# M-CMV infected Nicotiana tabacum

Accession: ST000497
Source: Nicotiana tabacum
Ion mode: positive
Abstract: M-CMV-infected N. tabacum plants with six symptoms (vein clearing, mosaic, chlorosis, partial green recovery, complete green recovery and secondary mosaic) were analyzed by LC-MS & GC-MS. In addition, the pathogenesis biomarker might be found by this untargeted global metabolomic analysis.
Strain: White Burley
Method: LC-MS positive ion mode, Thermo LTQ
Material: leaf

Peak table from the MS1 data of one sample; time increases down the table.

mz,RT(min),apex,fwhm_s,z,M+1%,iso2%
156.9,0.02,5.8e4,2,-,-,-
179.0,0.02,5.0e4,2,-,-,-
178.0,0.02,4.4e4,2,-,-,-
156.1,0.02,3.6e4,2,-,-,-
282.0,0.02,3.5e4,2,-,-,-
191.9,0.02,2.6e4,2,-,-,-
193.0,0.02,1.7e4,2,-,-,-
309.0,0.02,1.5e4,2,-,-,-
364.9,0.02,1.5e4,2,-,-,-
295.1,0.27,2.1e4,14,-,-,-
303.5,0.50,1.2e4,5,-,-,-
532.2,0.52,3.2e4,5,-,-,-
393.2,0.52,1.7e4,5,-,-,-
657.3,0.52,1.7e4,3,-,-,-
604.1,0.53,2.6e4,5,-,-,-
531.0,0.53,2.5e4,2,-,-,-
580.7,0.53,2.4e4,3,-,-,-
515.6,0.53,2.2e4,7,-,-,-
253.2,0.53,2.2e4,3,-,-,-
428.0,0.53,1.8e4,2,-,-,-
266.0,0.53,1.7e4,5,-,-,-
411.4,0.53,1.6e4,5,-,-,-
695.1,0.53,1.6e4,3,-,-,-
465.4,0.53,1.5e4,4,-,-,-
793.9,0.53,1.5e4,3,-,-,-
268.9,0.53,1.3e4,3,-,-,-
376.6,0.53,3.7e4,3,-,-,-
561.8,0.53,3.2e4,4,-,-,-
627.0,0.53,3.1e4,3,-,-,-
402.9,0.53,3.0e4,5,-,-,-
613.4,0.53,2.7e4,3,-,-,-
799.2,0.53,2.4e4,3,-,-,-
389.5,0.53,2.4e4,2,-,-,-
485.0,0.53,2.3e4,3,-,-,-
493.7,0.53,2.2e4,6,-,-,-
377.9,0.53,2.1e4,8,-,-,-
678.6,0.53,2.0e4,2,-,-,-
509.3,0.53,2.0e4,2,-,-,-
367.9,0.53,1.9e4,3,-,-,-
473.1,0.53,1.8e4,3,-,-,-
725.4,0.53,1.8e4,3,-,-,-
267.8,0.53,1.8e4,3,-,-,-
706.3,0.53,1.6e4,3,-,-,-
761.9,0.53,1.5e4,4,-,-,-
518.9,0.54,4.1e4,4,-,-,-
576.2,0.54,3.5e4,5,-,-,-
427.1,0.54,3.5e4,3,-,-,-
514.8,0.54,3.4e4,3,-,-,-
432.6,0.54,3.3e4,4,-,-,-
553.4,0.54,3.3e4,3,-,-,-
764.9,0.54,3.3e4,4,-,-,-
174.0,0.54,3.1e4,3,-,-,-
430.0,0.54,2.8e4,6,-,-,-
438.9,0.54,2.8e4,4,-,-,-
254.8,0.54,2.8e4,4,-,-,-
831.2,0.54,2.5e4,4,-,-,-
424.7,0.54,2.3e4,3,-,-,-
237.9,0.54,2.2e4,6,-,-,-
496.1,0.54,2.1e4,2,-,-,-
661.0,0.54,2.1e4,5,-,-,-
558.0,0.54,2.1e4,5,-,-,-
648.1,0.54,2.1e4,2,-,-,-
710.1,0.54,2.0e4,4,-,-,-
435.6,0.54,2.0e4,6,-,-,-
486.8,0.54,1.8e4,5,-,-,-
479.3,0.54,1.8e4,6,-,-,-
930.7,0.54,1.7e4,3,-,-,-
623.4,0.54,1.5e4,5,-,-,-
652.7,0.54,1.5e4,3,-,-,-
484.5,0.54,1.5e4,5,-,-,-
650.5,0.54,1.4e4,3,-,-,-
888.9,0.54,1.3e4,3,-,-,-
463.1,0.54,1.3e4,3,-,-,-
947.1,0.54,1.2e4,4,-,-,-
192.9,0.55,6.9e4,5,-,-,-
159.9,0.55,5.7e4,4,-,-,-
260.9,0.55,4.0e4,2,-,-,-
176.0,0.55,3.8e4,4,-,-,-
602.0,0.55,3.7e4,3,1,54,-
731.9,0.55,3.4e4,2,-,-,-
363.5,0.55,3.3e4,5,-,-,-
415.3,0.55,3.0e4,5,-,-,-
481.0,0.55,3.0e4,3,-,-,-
730.8,0.55,2.9e4,5,-,-,-
537.7,0.55,2.6e4,6,-,-,-
189.1,0.55,2.5e4,5,-,-,-
525.7,0.55,2.5e4,5,-,-,-
433.4,0.55,2.4e4,4,-,-,-
380.0,0.55,2.4e4,4,-,-,-
688.3,0.55,2.4e4,5,-,-,-
142.1,0.55,2.3e4,6,-,-,-
292.7,0.55,2.2e4,2,-,-,-
288.7,0.55,2.2e4,3,-,-,-
466.0,0.55,2.2e4,3,-,-,-
394.6,0.55,2.1e4,4,-,-,-
800.7,0.55,2.1e4,7,-,-,-
469.2,0.55,2.0e4,2,-,-,-
484.0,0.55,1.9e4,4,-,-,-
440.7,0.55,1.7e4,3,-,-,-
379.4,0.55,1.6e4,3,-,-,-
370.5,0.55,1.2e4,3,-,-,-
264.7,0.55,6.6e4,5,-,-,-
263.9,0.55,5.9e4,4,-,-,-
416.5,0.55,5.8e4,4,-,-,-
134.1,0.55,5.0e4,5,-,-,-
467.6,0.55,4.4e4,3,1,32,-
363.0,0.55,4.4e4,3,-,-,-
622.8,0.55,4.3e4,2,-,-,-
489.1,0.55,3.9e4,4,-,-,-
361.9,0.55,3.9e4,3,-,-,-
437.6,0.55,3.8e4,3,-,-,-
474.3,0.55,3.7e4,3,-,-,-
594.9,0.55,3.7e4,3,1,40,-
703.9,0.55,3.7e4,4,1,69,-
400.9,0.55,3.6e4,3,-,-,-
518.2,0.55,3.5e4,4,-,-,-
498.4,0.55,3.5e4,3,-,-,-
590.7,0.55,3.4e4,4,-,-,-
203.1,0.55,3.2e4,5,-,-,-
567.4,0.55,3.1e4,5,-,-,-
813.3,0.55,3.1e4,3,-,-,-
517.1,0.55,2.9e4,2,-,-,-
801.1,0.55,2.9e4,4,1,54,-
593.7,0.55,2.9e4,4,-,-,-
984.2,0.55,2.6e4,6,-,-,-
639.4,0.55,2.5e4,4,-,-,-
491.6,0.55,2.5e4,2,-,-,-
597.4,0.55,2.5e4,3,-,-,-
757.2,0.55,2.5e4,2,-,-,-
840.3,0.55,2.4e4,2,-,-,-
694.2,0.55,2.4e4,2,-,-,-
630.0,0.55,2.4e4,4,-,-,-
632.1,0.55,2.4e4,5,-,-,-
701.4,0.55,2.4e4,4,-,-,-
641.9,0.55,2.3e4,4,-,-,-
878.4,0.55,2.3e4,4,-,-,-
638.0,0.55,2.2e4,4,-,-,-
640.1,0.55,2.2e4,3,-,-,-
682.3,0.55,2.2e4,5,-,-,-
404.0,0.55,2.2e4,3,-,-,-
282.9,0.55,2.2e4,4,-,-,-
281.0,0.55,2.2e4,4,-,-,-
541.9,0.55,2.1e4,3,-,-,-
447.0,0.55,2.0e4,5,-,-,-
900.8,0.55,1.8e4,3,-,-,-
216.2,0.55,1.7e4,7,-,-,-
750.0,0.55,1.7e4,7,-,-,-
679.5,0.55,1.7e4,3,-,-,-
442.4,0.55,1.7e4,4,-,-,-
274.6,0.55,1.5e4,3,-,-,-
783.4,0.55,1.4e4,3,-,-,-
396.7,0.55,1.3e4,5,-,-,-
276.8,0.56,6.6e4,2,-,-,-
347.9,0.56,5.9e4,3,-,-,-
364.5,0.56,5.3e4,4,-,-,-
618.1,0.56,4.9e4,3,-,-,-
489.4,0.56,4.7e4,3,-,-,-
362.4,0.56,4.7e4,5,-,-,-
583.2,0.56,3.5e4,6,-,-,-
846.3,0.56,3.5e4,3,-,-,-
230.9,0.56,3.5e4,5,-,-,-
417.8,0.56,3.4e4,4,-,-,-
673.2,0.56,3.3e4,2,-,-,-
392.4,0.56,3.2e4,3,-,-,-
266.7,0.56,3.2e4,2,-,-,-
490.0,0.56,3.2e4,4,-,-,-
560.9,0.56,3.1e4,3,-,-,-
659.2,0.56,3.1e4,6,-,-,-
513.9,0.56,3.0e4,4,-,-,-
617.0,0.56,2.9e4,4,-,-,-
592.6,0.56,2.8e4,4,-,-,-
790.2,0.56,2.8e4,4,-,-,-
554.8,0.56,2.8e4,5,-,-,-
727.2,0.56,2.7e4,3,-,-,-
306.8,0.56,2.7e4,5,-,-,-
215.0,0.56,2.6e4,3,-,-,-
732.5,0.56,2.6e4,5,1,75,-
350.4,0.56,2.6e4,2,-,-,-
611.1,0.56,2.6e4,5,-,-,-
675.3,0.56,2.6e4,4,-,-,-
647.3,0.56,2.6e4,4,-,-,-
655.4,0.56,2.5e4,3,-,-,-
847.0,0.56,2.5e4,2,-,-,-
330.8,0.56,2.4e4,2,-,-,-
832.0,0.56,2.4e4,3,-,-,-
713.2,0.56,2.4e4,4,-,-,-
160.9,0.56,2.3e4,6,-,-,-
656.3,0.56,2.3e4,4,-,-,-
605.2,0.56,2.1e4,4,-,-,-
671.9,0.56,2.1e4,3,-,-,-
436.5,0.56,2.1e4,5,-,-,-
756.5,0.56,2.0e4,5,-,-,-
565.3,0.56,2.0e4,4,-,-,-
273.9,0.56,2.0e4,5,-,-,-
943.6,0.56,1.9e4,4,-,-,-
282.4,0.56,1.9e4,4,-,-,-
654.1,0.56,1.9e4,3,-,-,-
723.0,0.56,1.8e4,3,-,-,-
569.0,0.56,1.7e4,3,-,-,-
982.9,0.56,1.7e4,4,-,-,-
893.3,0.56,1.7e4,2,-,-,-
879.0,0.56,1.7e4,3,-,-,-
931.6,0.56,1.6e4,3,-,-,-
901.5,0.56,1.6e4,7,-,-,-
407.8,0.56,1.5e4,5,-,-,-
578.7,0.56,1.3e4,5,-,-,-
198.6,0.57,7.0e4,4,-,-,-
177.0,0.57,6.5e4,5,-,-,-
474.9,0.57,5.9e4,3,1,50,-
459.9,0.57,5.8e4,2,-,-,-
804.4,0.57,4.6e4,4,-,-,-
346.7,0.57,4.0e4,6,-,-,-
613.1,0.57,4.0e4,1,-,-,-
430.7,0.57,4.0e4,4,-,-,-
729.9,0.57,4.0e4,5,-,-,-
651.9,0.57,3.8e4,5,-,-,-
559.1,0.57,3.7e4,2,-,-,-
762.6,0.57,3.5e4,4,-,-,-
674.7,0.57,3.5e4,4,-,-,-
668.1,0.57,3.3e4,5,-,-,-
188.1,0.57,3.3e4,5,-,-,-
418.9,0.57,3.3e4,4,-,-,-
408.6,0.57,3.2e4,3,-,-,-
584.0,0.57,3.2e4,3,-,-,-
504.6,0.57,3.2e4,3,-,-,-
254.2,0.57,3.1e4,2,-,-,-
609.8,0.57,3.0e4,3,-,-,-
707.6,0.57,3.0e4,2,-,-,-
438.2,0.57,2.9e4,5,-,-,-
671.1,0.57,2.9e4,6,-,-,-
624.2,0.57,2.9e4,4,-,-,-
425.4,0.57,2.8e4,4,-,-,-
568.3,0.57,2.7e4,5,-,-,-
446.2,0.57,2.7e4,5,-,-,-
669.4,0.57,2.7e4,3,-,-,-
708.9,0.57,2.7e4,5,-,-,-
206.0,0.57,2.7e4,4,-,-,-
431.7,0.57,2.6e4,5,-,-,-
412.4,0.57,2.5e4,2,-,-,-
689.3,0.57,2.5e4,3,-,-,-
360.6,0.57,2.4e4,5,-,-,-
305.8,0.57,2.3e4,5,-,-,-
471.2,0.57,2.3e4,3,-,-,-
699.7,0.57,2.3e4,5,-,-,-
400.5,0.57,2.3e4,4,-,-,-
472.3,0.57,2.3e4,5,-,-,-
530.0,0.57,2.2e4,5,-,-,-
822.3,0.57,2.2e4,3,-,-,-
483.1,0.57,2.1e4,5,-,-,-
975.2,0.57,2.1e4,5,-,-,-
798.4,0.57,1.9e4,4,-,-,-
724.0,0.57,1.9e4,2,-,-,-
874.1,0.57,1.8e4,3,-,-,-
480.1,0.57,1.7e4,3,-,-,-
755.6,0.57,1.7e4,7,-,-,-
606.4,0.57,1.7e4,3,-,-,-
240.1,0.57,1.5e4,2,-,-,-
999.6,0.57,1.4e4,4,-,-,-
373.2,0.57,1.3e4,4,-,-,-
767.7,0.57,5.3e4,1,-,-,-
512.4,0.57,4.9e4,2,-,-,-
182.7,0.57,4.6e4,2,-,-,-
574.9,0.57,3.9e4,5,-,-,-
380.6,0.57,3.4e4,4,-,-,-
541.0,0.57,3.0e4,4,-,-,-
418.3,0.57,2.9e4,5,-,-,-
676.1,0.57,2.9e4,3,-,-,-
690.2,0.57,2.9e4,5,-,-,-
476.8,0.57,2.8e4,4,-,-,-
304.8,0.57,2.7e4,6,-,-,-
488.1,0.57,2.7e4,5,-,-,-
775.1,0.57,2.7e4,2,-,-,-
125.9,0.57,2.6e4,5,-,-,-
963.2,0.57,2.5e4,3,-,-,-
523.2,0.57,2.5e4,4,-,-,-
687.1,0.57,2.3e4,6,-,-,-
890.7,0.57,2.3e4,3,-,-,-
461.6,0.57,2.3e4,5,-,-,-
814.1,0.57,2.3e4,2,-,-,-
617.6,0.57,2.3e4,4,-,-,-
774.0,0.57,2.3e4,2,-,-,-
451.7,0.57,2.2e4,2,-,-,-
524.1,0.57,2.2e4,5,-,-,-
535.9,0.57,2.2e4,2,-,-,-
390.1,0.57,2.2e4,2,-,-,-
533.4,0.57,2.1e4,3,-,-,-
705.4,0.57,2.0e4,5,-,-,-
773.0,0.57,1.9e4,4,-,-,-
420.4,0.57,1.8e4,8,-,-,-
607.7,0.57,1.5e4,5,-,-,-
381.9,0.57,1.5e4,5,-,-,-
244.9,0.57,1.4e4,2,-,-,-
268.7,0.57,1.3e4,3,-,-,-
562.3,0.57,1.2e4,5,-,-,-
348.7,0.58,7.0e4,6,1,35,-
572.9,0.58,5.2e4,2,-,-,-
482.1,0.58,4.1e4,3,-,-,-
557.0,0.58,3.9e4,5,-,-,-
503.9,0.58,3.5e4,3,-,-,-
545.1,0.58,3.3e4,5,-,-,-
545.9,0.58,3.2e4,3,-,-,-
717.0,0.58,2.8e4,5,-,-,-
440.3,0.58,2.8e4,2,-,-,-
825.6,0.58,2.5e4,3,-,-,-
608.6,0.58,2.0e4,2,-,-,-
902.7,0.58,2.0e4,5,-,-,-
601.3,0.58,1.9e4,4,-,-,-
506.0,0.58,1.8e4,5,-,-,-
493.3,0.58,1.4e4,3,-,-,-
766.4,0.58,1.4e4,4,-,-,-
252.8,0.59,5.8e4,3,-,-,-
212.1,0.59,5.7e4,5,-,-,-
445.1,0.59,5.6e4,5,-,-,-
278.0,0.59,4.1e4,6,-,-,-
443.1,0.59,4.0e4,6,-,-,-
574.0,0.59,4.0e4,5,-,-,-
476.2,0.59,3.7e4,5,-,-,-
590.0,0.59,3.1e4,5,-,-,-
697.3,0.59,2.9e4,6,-,-,-
660.1,0.59,2.9e4,5,-,-,-
289.0,0.59,2.4e4,3,-,-,-
531.0,0.59,2.3e4,3,-,-,-
763.8,0.59,2.2e4,4,-,-,-
644.3,0.59,2.2e4,5,-,-,-
803.6,0.59,2.1e4,8,-,-,-
691.0,0.59,2.1e4,2,-,-,-
500.3,0.59,2.1e4,3,-,-,-
375.6,0.59,1.9e4,5,-,-,-
302.7,0.59,1.9e4,2,-,-,-
737.8,0.59,1.8e4,8,-,-,-
660.5,0.59,2.6e4,3,-,-,-
428.7,0.59,2.5e4,7,-,-,-
611.9,0.59,2.4e4,5,-,-,-
318.8,0.59,2.0e4,6,-,-,-
509.7,0.59,1.9e4,5,-,-,-
723.4,0.59,1.5e4,4,-,-,-
721.8,0.59,1.5e4,6,-,-,-
894.6,0.60,1.8e4,4,-,-,-
455.1,0.60,1.7e4,2,-,-,-
439.1,0.60,1.5e4,2,-,-,-
302.2,0.60,1.4e4,6,-,-,-
746.0,0.60,1.3e4,6,-,-,-
300.8,0.61,4.5e4,3,-,-,-
566.9,0.61,3.4e4,2,-,-,-
350.8,0.61,3.0e4,4,-,-,-
437.0,0.61,2.4e4,2,-,-,-
467.0,0.61,2.3e4,3,-,-,-
374.5,0.61,1.9e4,5,-,-,-
783.9,0.61,1.7e4,7,-,-,-
765.9,0.61,1.5e4,3,-,-,-
462.0,0.61,1.4e4,4,-,-,-
956.6,0.61,1.4e4,4,-,-,-
298.7,0.62,6.8e4,2,-,-,-
323.1,0.62,6.1e4,1,1,24,-
518.9,0.62,5.3e4,2,-,-,-
239.0,0.62,3.8e4,2,-,-,-
188.9,0.62,3.2e4,2,-,-,-
636.7,0.62,3.1e4,3,-,-,-
453.0,0.62,3.1e4,7,-,-,-
552.9,0.62,3.1e4,4,-,-,-
634.6,0.62,2.9e4,4,-,-,-
434.9,0.62,2.6e4,4,-,-,-
520.9,0.62,2.6e4,3,-,-,-
496.9,0.62,2.5e4,4,-,-,-
604.7,0.62,2.5e4,3,-,-,-
603.7,0.62,2.4e4,4,-,-,-
580.9,0.62,2.4e4,4,-,-,-
772.6,0.62,2.3e4,3,-,-,-
338.9,0.62,2.1e4,2,-,-,-
648.6,0.62,2.0e4,4,-,-,-
86.9,0.62,1.8e4,4,-,-,-
662.0,0.62,1.8e4,3,-,-,-
383.0,0.62,1.8e4,2,-,-,-
114.1,0.62,1.7e4,5,-,-,-
810.7,0.62,1.3e4,4,-,-,-
944.0,0.62,1.2e4,2,1,76,-
488.7,0.63,6.6e4,3,1,20,-
420.9,0.63,6.1e4,2,-,-,-
550.7,0.63,4.6e4,2,-,-,-
406.9,0.63,4.6e4,2,-,-,-
490.9,0.63,3.6e4,2,-,-,-
588.8,0.63,3.5e4,2,-,-,-
506.8,0.63,2.6e4,4,-,-,-
946.7,0.63,2.4e4,3,1,60,-
886.5,0.63,2.2e4,2,1,39,-
802.6,0.63,2.2e4,4,-,-,-
840.6,0.63,2.1e4,2,-,-,-
792.6,0.63,1.8e4,2,-,-,-
642.8,0.63,1.7e4,5,-,-,-
848.6,0.63,1.7e4,3,-,-,-
876.8,0.63,1.6e4,5,-,-,-
736.8,0.63,1.6e4,3,-,-,-
472.8,0.63,1.5e4,5,-,-,-
712.5,0.63,7.0e4,2,-,-,-
796.6,0.63,5.9e4,2,1,45,-
442.8,0.63,5.6e4,3,-,-,-
376.2,0.63,5.0e4,2,-,-,-
259.0,0.63,4.5e4,2,-,-,-
548.7,0.63,4.2e4,1,-,-,-
716.5,0.63,4.0e4,3,-,-,-
